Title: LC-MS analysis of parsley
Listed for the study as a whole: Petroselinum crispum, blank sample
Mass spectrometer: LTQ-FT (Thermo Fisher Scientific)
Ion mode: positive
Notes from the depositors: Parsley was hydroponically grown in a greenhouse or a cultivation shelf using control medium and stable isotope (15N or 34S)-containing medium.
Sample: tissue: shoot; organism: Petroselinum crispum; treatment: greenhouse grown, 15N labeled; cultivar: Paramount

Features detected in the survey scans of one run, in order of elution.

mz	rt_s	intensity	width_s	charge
428.2858	2995	2.4e4	12	-
565.1563	2997	3.5e4	51	-
761.3771	2997	2.5e4	15	1
609.3491	2999	3.6e4	21	1
650.0130	2999	3.3e4	30	-
526.2060	2999	3.3e4	21	-
581.5927	2999	3.2e4	13	-
613.9037	2999	2.6e4	19	-
504.3387	3001	4.5e4	17	1
183.0864	3001	3.1e4	12	-
449.2387	3003	8.1e4	15	1
317.1960	3003	4.1e4	13	1
914.4978	3003	2.9e4	13	1
486.2552	3004	7.6e4	13	1
464.2497	3004	4.8e4	13	1
652.3946	3004	3.0e4	15	1
538.3595	3006	3.7e4	19	1
398.2387	3006	3.1e4	17	1
526.2141	3006	2.9e4	21	-
474.1611	3006	2.9e4	15	-
462.2339	3008	9.4e4	17	1
730.3510	3008	9.4e4	21	1
535.1090	3008	3.2e4	26	1
521.3327	3010	3.3e4	19	1
607.1666	3012	4.1e4	13	1
553.1561	3014	4.7e4	13	1
683.3859	3014	4.5e4	15	1
183.0864	3016	3.4e4	13	-
401.2533	3018	7.0e4	14	2
526.1921	3018	3.2e4	12	-
510.2551	3018	3.1e4	14	1
1199.2773	3018	2.6e4	25	1
1169.2643	3020	9.6e4	25	1
425.0930	3020	3.8e4	16	-
581.5827	3020	3.6e4	14	-
375.2214	3020	3.4e4	14	2
650.0009	3020	3.3e4	15	-
526.1966	3020	3.3e4	8	-
613.8910	3020	2.7e4	14	-
552.5039	3020	2.3e4	14	-
690.6247	3020	2.3e4	14	-
383.7346	3022	8.2e4	12	2
436.2182	3022	5.1e4	20	1
581.5973	3022	4.1e4	10	-
613.9079	3022	3.2e4	10	-
690.6423	3022	2.8e4	10	-
440.2494	3022	2.6e4	20	-
552.5199	3022	2.5e4	35	-
483.1868	3024	3.8e4	16	1
1037.1683	3024	3.4e4	16	1
480.4524	3024	2.8e4	27	-
526.2289	3026	2.9e4	14	-
581.6244	3026	2.9e4	8	-
650.0463	3026	2.7e4	8	-
581.6079	3028	4.3e4	10	-
650.0310	3028	3.9e4	10	-
613.9187	3028	3.4e4	22	-
480.4595	3028	3.1e4	16	-
690.6568	3028	3.0e4	22	-
736.6980	3028	2.9e4	10	-
552.5275	3028	2.7e4	14	-
1285.2755	3030	4.2e4	18	1
581.5888	3034	3.0e4	7	-
526.1990	3034	2.6e4	7	-
459.2229	3036	5.5e4	20	1
183.0862	3036	3.1e4	30	-
548.3648	3037	6.7e4	15	1
559.1453	3037	3.9e4	24	1
594.1826	3037	3.6e4	17	1
630.2978	3037	2.6e4	14	-
665.3754	3037	2.6e4	13	-
476.1766	3041	4.7e4	16	1
707.2189	3041	2.8e4	12	1
526.2202	3041	2.6e4	8	-
423.2663	3043	1.1e5	12	2
828.4993	3043	1.0e5	14	1
711.1927	3043	9.5e4	14	1
572.2556	3043	8.3e4	17	1
405.7478	3043	5.5e4	12	2
474.1610	3043	2.4e4	17	-
565.1194	3045	2.4e4	15	1
183.0864	3047	2.8e4	10	-
581.5950	3047	2.4e4	17	-
464.2495	3049	3.2e4	13	1
581.6146	3049	2.4e4	16	-
462.2338	3051	7.7e4	19	1
581.6015	3053	2.7e4	23	-
526.2107	3053	2.4e4	25	-
442.2649	3055	4.7e4	17	1
402.1762	3055	2.6e4	19	1
525.1973	3057	7.2e4	15	1
183.0856	3057	2.5e4	23	-
1199.2764	3060	4.2e4	42	1
549.0931	3060	2.8e4	18	-
1285.3116	3060	2.6e4	12	1
654.2977	3062	1.2e5	14	1
483.1350	3062	5.8e4	16	1
454.2651	3062	3.2e4	14	1
183.0862	3062	3.2e4	36	-
581.6097	3062	3.1e4	25	-
650.0331	3062	2.8e4	14	-
696.2148	3064	6.4e4	18	1
526.2284	3064	3.0e4	20	-
427.7610	3064	2.7e4	14	-
445.2795	3066	4.9e4	14	2
872.5264	3066	3.7e4	14	1
501.1457	3066	2.6e4	16	1
754.4262	3068	3.5e4	16	1
680.2737	3068	3.5e4	14	-
697.2660	3068	3.3e4	16	1
581.6196	3068	3.0e4	12	-
650.0440	3068	2.7e4	10	-
613.9315	3068	2.5e4	10	-
592.3910	3073	7.9e4	16	1
819.2118	3073	7.7e4	12	1
693.1675	3073	3.6e4	16	1
526.2220	3074	2.5e4	23	-
425.0928	3076	2.5e4	17	-
596.2558	3078	6.2e4	19	1
526.1926	3078	2.7e4	11	-
442.2650	3080	3.6e4	15	1
471.2044	3080	3.5e4	17	1
549.1603	3082	1.2e5	15	1
611.2189	3086	3.0e4	16	1
575.1977	3086	2.5e4	18	1
779.2041	3088	9.0e4	16	1
593.2083	3088	7.4e4	16	1
467.2925	3088	3.0e4	14	2
696.2144	3090	5.2e4	20	1
798.4524	3092	4.3e4	14	1
995.3047	3094	2.4e4	20	1
436.2180	3096	2.8e4	18	1
857.2138	3098	1.0e5	16	1
443.1550	3098	5.7e4	18	1
425.1444	3098	5.5e4	18	1
589.2708	3098	2.5e4	18	-
526.2111	3098	2.4e4	25	-
581.6012	3098	2.4e4	25	-
486.2912	3100	3.2e4	16	1
636.4171	3104	8.5e4	16	1
476.1764	3104	3.0e4	18	1
592.3909	3106	4.6e4	28	1
699.2812	3110	2.4e4	20	1
842.4787	3112	2.9e4	14	1
581.5935	3112	2.4e4	16	-
560.3643	3112	2.4e4	14	-
631.2030	3118	8.4e4	16	1
512.2706	3118	3.7e4	16	1
666.2402	3118	2.9e4	14	1
914.4973	3120	6.8e4	20	1
581.6088	3124	2.7e4	30	-
526.2192	3124	2.5e4	30	-
650.0318	3124	2.4e4	36	-
751.1823	3126	7.1e4	18	1
693.1442	3126	3.0e4	14	1
890.4976	3126	3.0e4	10	1
1299.3295	3126	2.6e4	16	1
596.2558	3128	3.7e4	18	1
680.4435	3132	5.8e4	16	1
1045.2472	3132	2.9e4	18	1
452.2692	3132	2.5e4	12	2
183.0864	3134	3.1e4	28	-
460.1816	3134	3.1e4	16	1
636.4173	3140	6.5e4	26	-
449.2385	3146	2.6e4	15	1
821.2292	3150	3.0e4	21	1
474.2819	3150	2.9e4	14	2
531.2520	3152	8.0e4	15	1
665.1718	3154	3.5e4	15	1
1077.2520	3154	3.3e4	21	1
902.2728	3156	3.1e4	28	1
559.1449	3156	2.8e4	28	1
793.2191	3163	7.1e4	15	1
680.4431	3165	6.1e4	26	1
183.0864	3165	2.8e4	30	-
641.1506	3169	5.7e4	16	1
781.2193	3171	5.2e4	16	1
1112.0636	3176	5.3e4	31	2
723.1772	3176	4.1e4	18	1
1111.5634	3176	2.4e4	35	-
1111.8137	3178	3.9e4	33	2
621.1454	3178	2.8e4	16	1
637.1767	3180	8.4e4	16	1
393.2646	3180	2.4e4	16	2
849.2450	3183	9.4e4	18	1
783.2352	3187	2.8e4	18	1
183.0861	3187	2.7e4	66	-
724.4693	3189	4.5e4	24	1
444.1499	3191	6.9e4	18	1
605.1140	3194	3.8e4	20	1
468.3168	3196	2.5e4	17	1
451.2902	3198	3.4e4	15	1
637.2439	3198	2.9e4	35	1
721.1975	3207	2.3e4	24	1
393.2646	3209	3.1e4	24	-
768.4954	3211	2.7e4	26	1
437.2909	3220	2.4e4	13	2
442.2647	3224	7.6e4	15	1
479.1549	3228	5.1e4	16	1
415.2775	3228	3.0e4	22	2
556.2028	3235	2.4e4	16	1
865.3495	3237	3.4e4	18	1
834.3186	3237	2.7e4	16	1
805.2191	3242	4.3e4	20	1
623.2646	3244	3.2e4	20	1
672.1927	3246	7.4e4	15	1
797.1930	3246	5.4e4	17	1
437.2909	3250	3.3e4	21	2
418.2074	3250	2.7e4	19	1
635.1975	3259	8.3e4	15	1
595.1452	3259	3.7e4	17	1
598.2712	3261	6.9e4	17	1
183.0861	3261	2.5e4	24	-
801.2244	3263	4.0e4	30	1
459.3039	3265	3.1e4	19	2
183.0859	3270	2.7e4	64	-
665.1713	3272	3.1e4	15	1
550.3224	3276	4.0e4	17	1
526.2285	3280	7.3e4	17	1
509.2020	3280	5.2e4	17	1
951.3505	3280	3.0e4	36	1
685.1770	3291	7.3e4	15	1
537.2908	3291	6.0e4	15	1
554.3175	3291	5.3e4	17	1
837.2459	3295	3.8e4	15	1
473.1444	3295	3.1e4	19	1
1083.4282	3297	9.3e4	30	1
623.2643	3304	5.8e4	17	1
563.1395	3313	5.2e4	17	1
740.2186	3315	2.4e4	24	-
807.2345	3319	4.8e4	19	-
1005.2668	3321	3.9e4	17	1
655.1662	3328	1.2e5	15	1
951.3509	3328	9.0e4	17	1
797.1938	3330	2.3e4	15	1
747.2511	3332	8.5e4	17	1
183.0863	3332	2.9e4	85	-
634.1952	3334	3.2e4	21	1
471.1502	3336	8.0e4	21	1
526.2046	3336	2.7e4	21	-
1192.3560	3338	1.2e5	17	1
1011.2799	3338	4.7e4	15	1
847.2315	3338	3.2e4	15	1
831.2368	3338	2.4e4	19	1
581.6034	3340	3.4e4	29	-
526.2140	3340	3.2e4	15	-
650.0253	3340	3.0e4	17	-
613.9139	3340	2.4e4	17	-
480.4573	3340	2.4e4	19	-
789.1895	3342	6.5e4	19	1
581.5940	3344	2.9e4	23	-
650.0147	3344	2.6e4	8	-
413.1082	3346	1.2e5	25	1
953.2373	3346	6.3e4	19	1
581.1275	3346	3.4e4	29	1
586.1051	3346	2.6e4	19	2
597.1017	3349	3.4e4	27	1
474.3004	3349	2.5e4	17	2
561.1607	3351	3.3e4	21	-
578.1870	3351	3.2e4	17	1
581.5833	3353	2.8e4	14	-
650.0027	3353	2.5e4	6	-
1048.3108	3355	4.7e4	17	1
821.2500	3359	3.7e4	17	1
418.2073	3361	3.6e4	17	1
496.3133	3363	2.9e4	19	2
635.2646	3365	2.4e4	15	1
1169.4292	3368	1.1e5	15	1
831.2350	3368	4.1e4	15	1
518.3268	3372	2.6e4	15	2
526.2227	3376	3.3e4	8	-
581.6108	3376	3.3e4	11	-
650.0335	3376	2.9e4	11	-
613.9213	3376	2.7e4	11	-
480.4655	3376	2.4e4	8	-
581.6232	3378	3.6e4	13	-
526.2312	3378	3.5e4	21	-
650.0505	3378	3.3e4	17	-
613.9349	3378	2.6e4	21	-
636.1616	3380	3.8e4	20	2
183.0860	3380	2.8e4	44	-
1253.4082	3382	6.1e4	22	-
639.1700	3382	6.0e4	24	-
681.2984	3385	1.1e5	12	1
655.1439	3385	5.7e4	26	1
644.1476	3385	4.1e4	16	2
453.1222	3385	2.6e4	26	-
480.4347	3385	2.4e4	12	-
645.1472	3385	2.4e4	12	-
435.1293	3387	1.2e5	22	1
649.2143	3387	1.1e5	16	1
494.1667	3387	7.4e4	22	1
1250.3183	3387	4.7e4	18	1
526.2141	3387	3.5e4	12	-
1357.4085	3387	3.2e4	14	1
1337.3834	3387	2.7e4	14	1
453.1306	3389	1.1e5	22	1
923.2850	3389	5.6e4	16	1
1069.2657	3389	4.6e4	22	1
905.2328	3389	3.9e4	16	1
307.1026	3389	2.8e4	11	-
887.2640	3389	2.5e4	16	1
289.0919	3389	2.5e4	9	-
581.5840	3391	7.0e4	16	-
650.0016	3391	6.3e4	11	-
271.0814	3391	5.1e4	22	1
690.6262	3391	4.7e4	20	-
552.5010	3391	4.1e4	9	-
662.2465	3391	3.1e4	22	1
1104.9816	3391	3.1e4	16	-
849.9974	3391	3.0e4	22	-
409.2651	3391	2.9e4	9	-
471.1298	3391	2.8e4	22	1
920.8257	3391	2.4e4	18	-
789.2845	3391	2.4e4	14	-
526.1951	3392	7.3e4	9	-
1106.3555	3392	5.4e4	13	1
613.8900	3392	5.4e4	7	-
480.4398	3392	5.2e4	9	-
552.5069	3392	4.1e4	22	-
620.1958	3392	4.0e4	22	-
442.0041	3392	3.5e4	9	-
381.0392	3392	2.7e4	9	-
581.5640	3394	3.3e4	9	-
649.9907	3394	3.1e4	11	-
526.1793	3394	2.9e4	5	-
634.1787	3394	2.7e4	24	-
613.8804	3394	2.6e4	18	-
649.9799	3394	2.5e4	7	-
599.1775	3394	2.4e4	17	1
617.1528	3396	2.4e4	24	-
865.2421	3398	7.3e4	10	1
581.5940	3398	6.2e4	10	-
480.4504	3398	4.4e4	9	-
552.5155	3398	3.9e4	8	-
1241.3243	3398	3.1e4	19	1
381.0477	3398	2.4e4	9	-
490.1715	3400	9.2e4	25	1
1048.3115	3400	7.2e4	19	1
526.2146	3400	5.2e4	8	-
479.1556	3400	4.0e4	15	-
442.3013	3400	2.5e4	10	-
526.2358	3402	4.4e4	10	-
581.6274	3402	3.8e4	16	-
552.5428	3402	3.7e4	12	-
542.1380	3402	3.3e4	8	-
703.1884	3402	2.8e4	18	-
442.0330	3402	2.7e4	14	-
559.1157	3402	2.7e4	27	-
581.6109	3404	8.9e4	18	-
526.2194	3404	7.9e4	23	-
650.0313	3404	7.4e4	31	-
613.9216	3404	6.8e4	18	-
480.4650	3404	6.3e4	10	-
552.5342	3404	4.9e4	16	-
356.4735	3404	3.6e4	21	-
409.2871	3404	3.5e4	14	-
502.3052	3404	3.4e4	14	-
183.0862	3404	3.3e4	38	-
381.0618	3404	3.3e4	8	-
334.8720	3404	3.0e4	12	-
920.8659	3404	2.4e4	12	-
377.0871	3406	1.1e5	27	1
581.6186	3406	7.5e4	12	-
526.2281	3406	7.1e4	14	-
650.0414	3406	6.7e4	12	-
1396.8561	3406	3.2e4	16	1
396.0944	3406	2.4e4	12	-
953.1922	3408	4.2e4	27	1
650.0195	3410	5.9e4	37	-
771.1783	3410	4.3e4	27	1
480.4520	3410	4.2e4	20	-
395.0857	3410	3.7e4	27	-
1134.1938	3410	2.8e4	31	1
409.2758	3410	2.8e4	20	-
598.1051	3410	2.4e4	23	-
576.1568	3412	1.2e5	37	1
1347.3302	3412	7.4e4	25	1
604.2039	3412	5.7e4	29	1
1381.2622	3412	5.0e4	32	-
480.4587	3412	4.9e4	23	-
576.1418	3412	3.7e4	29	-
971.2483	3412	3.5e4	23	-
442.0160	3412	3.0e4	21	-
519.1141	3412	2.5e4	15	-
359.0765	3412	2.5e4	29	-
1117.1715	3414	4.3e4	27	1
1105.0211	3414	4.1e4	18	-
442.0272	3414	3.6e4	23	-
1155.2428	3414	3.6e4	29	-
935.2265	3414	3.1e4	23	1
559.1201	3414	2.7e4	15	-
381.0567	3414	2.7e4	33	-
502.2992	3414	2.6e4	18	-
1227.7975	3414	2.3e4	21	-
395.0907	3416	1.1e5	29	1
526.1987	3416	6.6e4	14	-
625.1415	3416	6.5e4	25	1
650.0062	3416	6.2e4	14	-
643.1518	3416	5.8e4	29	-
